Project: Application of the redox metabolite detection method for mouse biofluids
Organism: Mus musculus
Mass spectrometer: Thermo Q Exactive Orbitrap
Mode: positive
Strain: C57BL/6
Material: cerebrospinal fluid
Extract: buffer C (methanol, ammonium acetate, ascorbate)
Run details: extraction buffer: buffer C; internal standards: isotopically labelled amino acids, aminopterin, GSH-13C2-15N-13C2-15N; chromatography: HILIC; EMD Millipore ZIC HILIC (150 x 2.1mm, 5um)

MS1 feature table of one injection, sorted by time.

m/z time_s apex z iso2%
332.005 982 2.9e4 - -
254.175 982 2.7e4 - -
218.895 982 2.2e4 - -
129.139 982 2.0e4 - -
155.154 982 2.0e4 - -
209.165 982 1.8e4 - -
244.933 982 1.8e4 - -
150.091 982 1.5e4 - -
220.182 984 2.3e4 - -
195.138 984 2.2e4 - -
131.118 984 1.8e4 - -
550.217 985 2.6e4 - -
87.044 985 2.5e4 - -
89.071 985 1.8e4 - -
293.174 985 1.7e4 - -
169.097 985 1.5e4 - -
126.103 987 2.6e4 - -
217.107 987 2.3e4 - -
409.183 987 2.1e4 - -
180.086 987 1.8e4 - -
284.149 987 1.8e4 - -
344.227 987 1.7e4 - -
572.487 987 1.6e4 - -
124.076 988 1.8e4 - -
197.154 990 2.8e4 - -
140.959 990 2.2e4 - -
193.134 990 1.7e4 - -
145.122 991 1.9e4 - -
512.415 991 1.9e4 - -
166.064 991 1.8e4 - -
170.093 991 1.6e4 - -
74.099 993 6.3e4 - -
468.389 993 2.9e4 - -
154.134 993 2.8e4 - -
277.179 993 2.4e4 - -
183.138 993 1.8e4 - -
153.066 993 1.5e4 - -
362.209 993 1.5e4 - -
139.018 994 8.2e4 - -
251.046 994 2.9e4 - -
280.162 994 2.8e4 - -
137.096 994 2.4e4 - -
113.071 994 2.1e4 - -
230.175 994 2.0e4 - -
239.102 994 2.0e4 - -
290.268 994 1.6e4 - -
151.121 996 2.4e4 - -
203.143 996 2.2e4 - -
235.154 996 1.9e4 - -
125.038 997 4.4e4 - -
141.066 997 2.2e4 - -
157.086 997 2.0e4 - -
380.336 997 1.8e4 - -
165.091 997 1.6e4 - -
80.049 999 2.6e4 - -
180.102 999 2.3e4 - -
359.921 999 2.0e4 - -
337.940 1000 2.7e4 - -
109.076 1000 2.5e4 - -
170.129 1000 2.1e4 - -
155.990 1000 2.1e4 - -
215.973 1000 2.0e4 - -
539.163 1000 1.7e4 - -
185.092 1002 2.4e4 - -
118.050 1002 2.1e4 - -
187.133 1002 1.9e4 - -
166.123 1002 1.8e4 - -
139.018 1003 8.7e4 - -
139.087 1003 2.0e4 - -
190.050 1003 2.0e4 - -
158.137 1003 2.0e4 - -
155.154 1003 1.7e4 - -
118.065 1003 1.7e4 - -
171.145 1003 1.6e4 - -
378.874 1005 3.3e4 - -
112.095 1005 2.5e4 - -
221.111 1005 2.4e4 - -
273.253 1005 2.2e4 - -
570.456 1005 2.1e4 - -
446.119 1005 2.1e4 - -
112.076 1005 2.0e4 - -
522.280 1005 1.9e4 - -
195.138 1005 1.7e4 - -
170.925 1005 1.4e4 - -
170.117 1006 3.5e4 - -
98.096 1006 3.2e4 - -
142.948 1006 2.8e4 - -
417.238 1006 2.7e4 - -
159.157 1006 2.0e4 - -
408.272 1006 2.0e4 - -
126.103 1006 1.8e4 - -
131.118 1006 1.7e4 - -
294.206 1006 1.7e4 - -
291.252 1006 1.5e4 - -
151.075 1006 1.5e4 - -
183.138 1008 2.4e4 - -
251.070 1008 2.2e4 - -
84.044 1008 2.0e4 - -
101.107 1008 1.8e4 - -
177.112 1009 2.4e4 - -
336.310 1009 2.0e4 - -
107.085 1009 1.7e4 - -
832.237 1009 1.7e4 - -
227.200 1009 1.7e4 - -
375.937 1011 5.6e4 - -
708.487 1011 1.9e4 - -
210.112 1011 1.7e4 - -
154.134 1013 2.4e4 - -
300.201 1013 2.3e4 - -
123.092 1013 1.9e4 - -
96.044 1013 1.4e4 - -
98.984 1014 3.9e4 - -
164.107 1014 1.9e4 - -
125.060 1014 1.7e4 - -
154.123 1016 2.2e4 - -
129.066 1016 2.2e4 - -
218.895 1016 2.1e4 - -
138.055 1017 3.6e4 - -
88.112 1017 2.1e4 - -
140.107 1019 2.9e4 - -
140.959 1019 2.4e4 - -
405.299 1019 2.3e4 - -
215.164 1019 2.1e4 - -
327.077 1019 2.0e4 - -
211.952 1019 1.7e4 - -
413.884 1020 2.3e4 - -
472.339 1020 1.9e4 - -
126.128 1020 1.9e4 - -
239.128 1022 2.2e4 - -
155.081 1022 2.1e4 - -
118.123 1022 1.7e4 - -
180.087 1022 1.4e4 - -
453.902 1023 2.3e4 - -
334.960 1025 1.7e4 - -
293.174 1026 1.8e4 - -
116.002 1026 1.8e4 - -
166.123 1026 1.7e4 - -
184.133 1026 1.5e4 - -
247.226 1028 2.1e4 - -
180.964 1028 1.9e4 - -
232.042 1028 1.8e4 - -
300.201 1028 1.8e4 - -
612.181 1029 2.9e4 - -
488.300 1029 2.4e4 - -
359.922 1029 2.2e4 - -
159.157 1029 1.9e4 - -
251.046 1031 2.0e4 - -
400.856 1031 1.9e4 - -
187.096 1031 1.8e4 - -
170.925 1031 1.8e4 - -
210.185 1031 1.5e4 - -
209.194 1032 1.6e4 - -
220.133 1034 2.9e4 - -
129.139 1034 2.2e4 - -
244.933 1034 2.0e4 - -
201.123 1034 1.6e4 - -
145.122 1034 1.5e4 - -
79.021 1035 2.9e4 - -
164.107 1035 2.0e4 - -
221.074 1035 1.9e4 - -
191.128 1035 1.9e4 - -
140.959 1035 1.7e4 - -
415.211 1037 2.7e4 - -
358.979 1037 1.9e4 - -
581.324 1037 1.7e4 - -
138.103 1037 1.5e4 - -
139.018 1038 7.8e4 - -
143.118 1038 3.9e4 - -
126.091 1038 2.9e4 - -
141.102 1038 2.4e4 - -
278.268 1038 1.9e4 - -
312.227 1038 1.8e4 - -
158.137 1038 1.7e4 - -
166.086 1038 1.7e4 - -
144.043 1038 1.4e4 - -
166.046 1040 2.6e4 - -
465.376 1040 2.6e4 - -
126.128 1040 2.4e4 - -
127.050 1040 2.0e4 - -
435.300 1040 2.0e4 - -
832.238 1040 1.8e4 - -
326.146 1040 1.4e4 - -
375.925 1041 2.8e4 - -
157.170 1041 2.3e4 - -
290.268 1041 2.1e4 - -
126.103 1041 2.1e4 - -
394.352 1041 1.9e4 - -
125.060 1041 1.8e4 - -
221.138 1041 1.8e4 - -
181.170 1041 1.4e4 - -
175.132 1043 1.9e4 - -
157.097 1043 1.8e4 - -
133.086 1043 1.6e4 - -
221.017 1044 4.2e4 - -
126.055 1044 4.0e4 - -
87.044 1044 2.1e4 - -
213.185 1044 2.0e4 - -
163.112 1044 1.7e4 - -
335.944 1044 1.5e4 - -
285.200 1046 2.5e4 - -
